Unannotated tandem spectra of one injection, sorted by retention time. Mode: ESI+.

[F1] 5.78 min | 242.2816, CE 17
|peak|mz|rel_int|
|:-:|:-:|:-:|
|1|114.126|3|
|2|118.085|100|
|3|119.088|10|
|4|124.085|3|
|5|142.157|3|
|6|242.281|8|

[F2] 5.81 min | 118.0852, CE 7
|peak|mz|rel_int|
|:-:|:-:|:-:|
|1|118.086|100|
|2|118.144|4|

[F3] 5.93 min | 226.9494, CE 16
|peak|mz|rel_int|
|:-:|:-:|:-:|
|1|114.100|18|
|2|130.132|14|
|3|140.064|50|
|4|143.097|59|
|5|158.961|53|
|6|164.114|29|
|7|164.927|72|
|8|166.079|82|
|9|180.097|100|
|10|211.154|58|
|11|216.065|7|
|12|217.045|15|
|13|221.091|26|
|14|225.202|24|

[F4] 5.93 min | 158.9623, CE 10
|peak|mz|rel_int|
|:-:|:-:|:-:|
|1|112.051|34|
|2|114.100|5|
|3|114.111|3|
|4|122.092|12|
|5|140.064|4|
|6|141.067|7|
|7|156.040|100|
|8|157.141|14|

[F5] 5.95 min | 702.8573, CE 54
|peak|mz|rel_int|
|:-:|:-:|:-:|
|1|113.106|10|
|2|129.101|4|
|3|130.131|5|
|4|140.066|11|
|5|156.146|3|
|6|158.126|3|
|7|158.962|100|
|8|170.125|4|
|9|226.950|26|
|10|254.897|5|
|11|673.394|3|
|12|688.398|3|
|13|690.391|4|
|14|690.426|3|

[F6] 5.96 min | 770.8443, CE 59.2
|peak|mz|rel_int|
|:-:|:-:|:-:|
|1|113.105|6|
|2|121.028|4|
|3|130.133|4|
|4|140.066|23|
|5|158.962|100|
|6|160.967|4|
|7|226.949|40|
|8|238.106|3|
|9|281.147|4|
|10|316.150|3|
|11|403.285|3|
|12|518.277|3|
|13|751.438|4|
|14|762.499|4|

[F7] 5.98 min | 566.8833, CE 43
|peak|mz|rel_int|
|:-:|:-:|:-:|
|1|113.103|4|
|2|114.112|3|
|3|130.134|3|
|4|140.067|4|
|5|152.104|5|
|6|156.147|4|
|7|158.962|100|
|8|159.964|7|
|9|178.033|4|
|10|183.109|4|
|11|186.908|3|
|12|202.094|3|
|13|226.947|22|
|14|563.361|7|

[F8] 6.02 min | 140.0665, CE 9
|peak|mz|rel_int|
|:-:|:-:|:-:|
|1|140.066|100|
|2|140.109|1|

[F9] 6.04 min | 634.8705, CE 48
|peak|mz|rel_int|
|:-:|:-:|:-:|
|1|112.098|3|
|2|157.149|3|
|3|158.962|100|
|4|159.964|4|
|5|162.938|3|
|6|226.948|18|
|7|266.103|3|
|8|294.185|4|
|9|300.189|3|
|10|431.398|3|
|11|437.357|3|
|12|511.315|4|
|13|529.341|2|
|14|619.430|5|

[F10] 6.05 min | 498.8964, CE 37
|peak|mz|rel_int|
|:-:|:-:|:-:|
|1|130.131|8|
|2|140.068|6|
|3|158.962|100|
|4|186.908|11|
|5|192.133|6|
|6|202.087|5|
|7|226.949|9|
|8|238.110|7|
|9|245.127|7|
|10|254.898|7|
|11|266.103|6|
|12|332.132|6|
|13|490.304|7|
|14|493.324|6|

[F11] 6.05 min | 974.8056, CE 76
|peak|mz|rel_int|
|:-:|:-:|:-:|
|1|117.101|3|
|2|158.963|93|
|3|201.083|2|
|4|210.048|5|
|5|226.949|100|
|6|227.954|2|
|7|228.955|3|
|8|286.984|2|

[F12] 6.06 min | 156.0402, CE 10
|peak|mz|rel_int|
|:-:|:-:|:-:|
|1|112.052|37|
|2|113.055|7|
|3|116.045|67|
|4|117.049|2|
|5|120.044|4|
|6|120.079|21|
|7|140.067|2|
|8|153.124|3|
|9|154.130|5|
|10|156.039|100|

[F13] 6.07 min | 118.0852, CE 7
|peak|mz|rel_int|
|:-:|:-:|:-:|
|1|103.053|2|
|2|118.085|100|

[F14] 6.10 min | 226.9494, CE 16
|peak|mz|rel_int|
|:-:|:-:|:-:|
|1|140.064|43|
|2|158.962|29|
|3|164.929|30|
|4|166.083|100|
|5|180.097|58|
|6|225.127|25|

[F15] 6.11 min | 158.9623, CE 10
|peak|mz|rel_int|
|:-:|:-:|:-:|
|1|103.051|4|
|2|113.105|15|
|3|113.147|5|
|4|116.044|57|
|5|121.040|12|
|6|156.039|100|

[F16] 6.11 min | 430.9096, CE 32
|peak|mz|rel_int|
|:-:|:-:|:-:|
|1|113.105|8|
|2|140.064|5|
|3|140.117|5|
|4|143.079|6|
|5|158.962|100|
|6|163.085|7|
|7|186.913|5|
|8|254.896|4|
|9|278.121|4|
|10|307.162|7|
|11|342.255|6|
|12|344.154|6|
|13|426.355|4|
|14|429.314|5|

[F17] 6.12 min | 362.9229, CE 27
|peak|mz|rel_int|
|:-:|:-:|:-:|
|1|112.110|78|
|2|113.105|17|
|3|121.028|17|
|4|129.136|65|
|5|140.065|31|
|6|158.962|95|
|7|178.045|16|
|8|186.908|43|
|9|205.074|21|
|10|296.327|100|
|11|297.330|24|
|12|345.187|32|
|13|354.255|17|
|14|360.229|16|

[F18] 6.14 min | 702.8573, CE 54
|peak|mz|rel_int|
|:-:|:-:|:-:|
|1|113.105|4|
|2|140.068|5|
|3|143.081|3|
|4|158.962|100|
|5|169.054|2|
|6|186.909|4|
|7|220.035|4|
|8|226.950|27|
|9|239.105|3|
|10|254.896|5|
|11|266.103|3|
|12|322.880|2|
|13|344.218|2|
|14|688.409|3|

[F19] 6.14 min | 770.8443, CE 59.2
|peak|mz|rel_int|
|:-:|:-:|:-:|
|1|111.090|5|
|2|113.106|7|
|3|130.132|9|
|4|140.067|10|
|5|158.962|100|
|6|203.025|3|
|7|210.047|7|
|8|226.949|61|
|9|249.060|4|
|10|254.890|4|
|11|279.056|4|
|12|462.270|3|
|13|597.816|3|
|14|639.919|3|

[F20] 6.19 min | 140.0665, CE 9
|peak|mz|rel_int|
|:-:|:-:|:-:|
|1|138.051|2|
|2|140.066|100|

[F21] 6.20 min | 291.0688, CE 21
|peak|mz|rel_int|
|:-:|:-:|:-:|
|1|113.105|7|
|2|117.014|15|
|3|117.985|7|
|4|140.118|4|
|5|158.961|8|
|6|164.927|9|
|7|166.080|3|
|8|186.910|3|
|9|232.033|4|
|10|246.072|2|
|11|249.056|6|
|12|273.057|5|
|13|283.218|10|
|14|291.069|100|

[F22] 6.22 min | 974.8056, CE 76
|peak|mz|rel_int|
|:-:|:-:|:-:|
|1|135.091|2|
|2|158.963|100|
|3|176.062|2|
|4|216.921|3|
|5|226.949|72|
|6|250.063|2|
|7|275.092|2|
|8|291.069|14|
|9|312.034|2|
|10|322.883|3|
|11|395.990|2|

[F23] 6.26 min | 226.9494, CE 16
|peak|mz|rel_int|
|:-:|:-:|:-:|
|1|130.129|33|
|2|158.960|62|
|3|164.927|70|
|4|176.062|100|
|5|180.096|13|
|6|186.908|19|
|7|190.198|16|

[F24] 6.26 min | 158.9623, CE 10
|peak|mz|rel_int|
|:-:|:-:|:-:|
|1|111.042|77|
|2|112.050|44|
|3|116.044|100|
|4|126.056|64|
|5|140.068|21|
|6|142.065|16|

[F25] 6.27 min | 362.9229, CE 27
|peak|mz|rel_int|
|:-:|:-:|:-:|
|1|112.110|16|
|2|117.013|14|
|3|129.136|11|
|4|140.066|11|
|5|158.964|27|
|6|164.928|10|
|7|186.908|16|
|8|224.024|13|
|9|226.955|9|
|10|238.103|11|
|11|291.069|100|
|12|292.070|16|
|13|296.328|19|
|14|354.256|20|

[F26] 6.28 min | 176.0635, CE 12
|peak|mz|rel_int|
|:-:|:-:|:-:|
|1|118.059|3|
|2|121.082|3|
|3|140.066|100|
|4|141.070|5|
|5|146.058|4|
|6|157.149|2|
|7|172.075|2|
|8|174.046|2|
|9|176.063|24|

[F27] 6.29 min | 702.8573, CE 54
|peak|mz|rel_int|
|:-:|:-:|:-:|
|1|113.105|7|
|2|115.084|9|
|3|130.132|6|
|4|155.078|4|
|5|158.962|100|
|6|181.112|4|
|7|186.909|3|
|8|226.949|29|
|9|254.896|7|
|10|291.067|18|
|11|598.385|3|
|12|630.346|3|
|13|691.462|3|
|14|696.490|4|

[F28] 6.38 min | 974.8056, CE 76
|peak|mz|rel_int|
|:-:|:-:|:-:|
|1|115.085|7|
|2|158.916|3|
|3|158.962|81|
|4|159.966|5|
|5|216.921|3|
|6|226.949|100|
|7|227.951|4|
|8|232.906|3|
|9|254.897|4|
|10|322.884|6|
|11|339.984|3|
|12|937.594|2|
|13|943.603|3|
|14|961.595|2|

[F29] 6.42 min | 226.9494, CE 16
|peak|mz|rel_int|
|:-:|:-:|:-:|
|1|104.113|7|
|2|113.109|13|
|3|122.092|10|
|4|127.084|18|
|5|158.963|21|
|6|164.118|16|
|7|164.928|100|
|8|176.065|31|
|9|178.120|15|
|10|191.025|20|
|11|192.030|17|
|12|219.045|13|
|13|220.035|12|
|14|221.039|15|

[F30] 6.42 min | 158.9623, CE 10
|peak|mz|rel_int|
|:-:|:-:|:-:|
|1|102.055|4|
|2|111.041|10|
|3|115.107|2|
|4|116.046|100|
|5|117.050|5|
|6|132.078|6|
|7|150.053|3|
|8|154.130|6|
|9|156.079|2|
|10|156.143|7|

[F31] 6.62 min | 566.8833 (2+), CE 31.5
|peak|mz|rel_int|
|:-:|:-:|:-:|
|1|113.105|17|
|2|115.085|18|
|3|158.962|85|
|4|226.949|100|
|5|254.896|42|
|6|281.150|18|
|7|559.285|26|
|8|561.262|28|
|9|561.296|17|
|10|562.331|31|
|11|563.364|35|
|12|564.360|18|
|13|575.275|17|
|14|576.309|36|

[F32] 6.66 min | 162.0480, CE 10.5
|peak|mz|rel_int|
|:-:|:-:|:-:|
|1|100.074|12|
|2|101.076|2|
|3|113.105|5|
|4|116.047|4|
|5|116.069|11|
|6|123.044|4|
|7|125.093|5|
|8|126.100|3|
|9|134.094|3|
|10|139.070|4|
|11|144.097|3|
|12|160.032|100|
|13|160.095|19|
|14|162.047|39|

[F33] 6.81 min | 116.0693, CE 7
|peak|mz|rel_int|
|:-:|:-:|:-:|
|1|113.106|1|
|2|116.069|100|

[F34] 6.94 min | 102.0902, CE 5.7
|peak|mz|rel_int|
|:-:|:-:|:-:|
|1|100.112|1|
|2|102.090|100|

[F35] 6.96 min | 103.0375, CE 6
|peak|mz|rel_int|
|:-:|:-:|:-:|
|1|100.074|11|
|2|100.112|17|
|3|103.038|100|

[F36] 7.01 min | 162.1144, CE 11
|peak|mz|rel_int|
|:-:|:-:|:-:|
|1|102.090|8|
|2|103.038|32|
|3|103.076|1|
|4|103.093|2|
|5|104.041|1|
|6|116.069|1|
|7|160.131|1|
|8|162.113|100|

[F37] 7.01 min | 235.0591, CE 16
|peak|mz|rel_int|
|:-:|:-:|:-:|
|1|102.089|6|
|2|114.053|6|
|3|124.074|8|
|4|124.085|4|
|5|142.084|48|
|6|142.156|3|
|7|143.088|6|
|8|170.080|3|
|9|186.219|4|
|10|196.093|3|
|11|229.152|100|
|12|230.156|18|
|13|231.152|3|
|14|235.058|8|

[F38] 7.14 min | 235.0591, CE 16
|peak|mz|rel_int|
|:-:|:-:|:-:|
|1|100.074|2|
|2|114.054|4|
|3|116.073|2|
|4|124.073|8|
|5|125.078|2|
|6|142.084|58|
|7|143.088|2|
|8|170.079|3|
|9|186.218|2|
|10|187.143|3|
|11|229.152|100|
|12|230.157|16|
|13|235.058|30|

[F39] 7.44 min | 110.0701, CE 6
|peak|mz|rel_int|
|:-:|:-:|:-:|
|1|108.081|1|
|2|110.070|100|

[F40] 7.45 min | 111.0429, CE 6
|peak|mz|rel_int|
|:-:|:-:|:-:|
|1|109.075|7|
|2|111.043|100|

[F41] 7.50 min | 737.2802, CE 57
|peak|mz|rel_int|
|:-:|:-:|:-:|
|1|239.104|20|
|2|261.086|100|
|3|262.088|8|
|4|263.083|3|

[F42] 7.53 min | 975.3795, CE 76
|peak|mz|rel_int|
|:-:|:-:|:-:|
|1|239.104|19|
|2|240.106|2|
|3|261.086|100|
|4|261.172|3|
|5|262.088|9|
|6|263.082|4|

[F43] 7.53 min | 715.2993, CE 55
|peak|mz|rel_int|
|:-:|:-:|:-:|
|1|131.116|4|
|2|239.105|100|
|3|240.106|10|
|4|241.101|3|

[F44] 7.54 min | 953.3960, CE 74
|peak|mz|rel_int|
|:-:|:-:|:-:|
|1|131.117|2|
|2|239.104|100|
|3|240.107|10|
|4|241.100|4|
|5|261.084|2|

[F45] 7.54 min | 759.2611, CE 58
|peak|mz|rel_int|
|:-:|:-:|:-:|
|1|261.086|100|
|2|262.088|10|
|3|263.083|4|
|4|283.067|3|

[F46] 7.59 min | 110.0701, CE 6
|peak|mz|rel_int|
|:-:|:-:|:-:|
|1|110.070|100|

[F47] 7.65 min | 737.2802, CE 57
|peak|mz|rel_int|
|:-:|:-:|:-:|
|1|131.116|5|
|2|239.104|87|
|3|240.106|11|
|4|241.102|4|
|5|261.086|100|
|6|262.088|5|
|7|263.082|5|

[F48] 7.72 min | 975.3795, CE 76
|peak|mz|rel_int|
|:-:|:-:|:-:|
|1|239.104|33|
|2|240.107|3|
|3|261.086|100|
|4|261.170|3|
|5|262.089|9|
|6|263.083|4|

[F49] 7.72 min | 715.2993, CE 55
|peak|mz|rel_int|
|:-:|:-:|:-:|
|1|239.104|100|
|2|239.161|3|
|3|239.186|2|
|4|240.106|9|
|5|241.103|4|

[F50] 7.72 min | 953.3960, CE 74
|peak|mz|rel_int|
|:-:|:-:|:-:|
|1|239.104|100|
|2|240.107|8|
|3|241.102|4|

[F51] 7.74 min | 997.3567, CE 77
|peak|mz|rel_int|
|:-:|:-:|:-:|
|1|261.086|100|
|2|262.089|9|
|3|263.083|4|
|4|283.067|4|

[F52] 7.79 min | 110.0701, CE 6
|peak|mz|rel_int|
|:-:|:-:|:-:|
|1|108.062|1|
|2|110.070|100|

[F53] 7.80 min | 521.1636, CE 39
|peak|mz|rel_int|
|:-:|:-:|:-:|
|1|115.084|3|
|2|238.109|3|
|3|239.104|9|
|4|261.085|25|
|5|266.103|4|
|6|277.058|6|
|7|283.067|100|
|8|284.071|8|
|9|285.064|5|

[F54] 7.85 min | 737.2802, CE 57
|peak|mz|rel_int|
|:-:|:-:|:-:|
|1|239.104|8|
|2|261.086|100|
|3|261.145|3|
|4|261.172|2|
|5|262.089|7|
|6|263.085|3|

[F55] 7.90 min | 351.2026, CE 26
|peak|mz|rel_int|
|:-:|:-:|:-:|
|1|100.074|9|
|2|112.097|12|
|3|113.105|6|
|4|116.069|6|
|5|116.104|6|
|6|131.115|4|
|7|157.131|100|
|8|158.134|15|
|9|221.092|65|
|10|222.096|9|
|11|239.104|32|
|12|240.107|6|
|13|283.067|6|
|14|351.202|40|

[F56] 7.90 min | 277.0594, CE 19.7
|peak|mz|rel_int|
|:-:|:-:|:-:|
|1|102.053|16|
|2|109.025|10|
|3|114.053|21|
|4|122.058|11|
|5|130.048|100|
|6|134.056|17|
|7|142.047|10|
|8|162.052|21|
|9|164.068|11|
|10|194.079|12|
|11|208.058|44|
|12|238.070|10|
|13|239.101|38|
|14|277.058|10|

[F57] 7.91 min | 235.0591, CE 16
|peak|mz|rel_int|
|:-:|:-:|:-:|
|1|100.074|3|
|2|112.098|19|
|3|113.106|3|
|4|128.093|9|
|5|131.117|100|
|6|132.119|6|
|7|143.116|7|
|8|152.037|25|
|9|164.035|3|
|10|192.054|6|
|11|195.077|3|
|12|221.093|4|

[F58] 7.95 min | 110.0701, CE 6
|peak|mz|rel_int|
|:-:|:-:|:-:|
|1|107.044|1|
|2|110.070|100|

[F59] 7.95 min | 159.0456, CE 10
|peak|mz|rel_int|
|:-:|:-:|:-:|
|1|103.038|4|
|2|110.070|100|
|3|111.073|6|
|4|116.998|3|
|5|124.085|4|
|6|156.074|21|
|7|159.045|8|

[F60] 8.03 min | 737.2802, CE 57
|peak|mz|rel_int|
|:-:|:-:|:-:|
|1|105.088|10|
|2|143.079|7|
|3|164.928|21|
|4|179.037|8|
|5|181.034|8|
|6|261.085|100|
|7|262.087|11|
|8|263.081|7|
|9|283.066|39|
|10|288.857|9|
|11|306.866|7|
|12|328.849|6|
|13|430.797|10|
|14|495.267|6|

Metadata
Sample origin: Homo sapiens
MS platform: Agilent 6550 QTOF
Sample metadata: method: HILIC positive mode; material: follicular fluid; clinical group: unexplained infertility; fertility status: UI; sample source: Follicular fluid
Data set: Dysregulated Follicular Fluid Metabolism in Women with Unexplained Infertility
Accession: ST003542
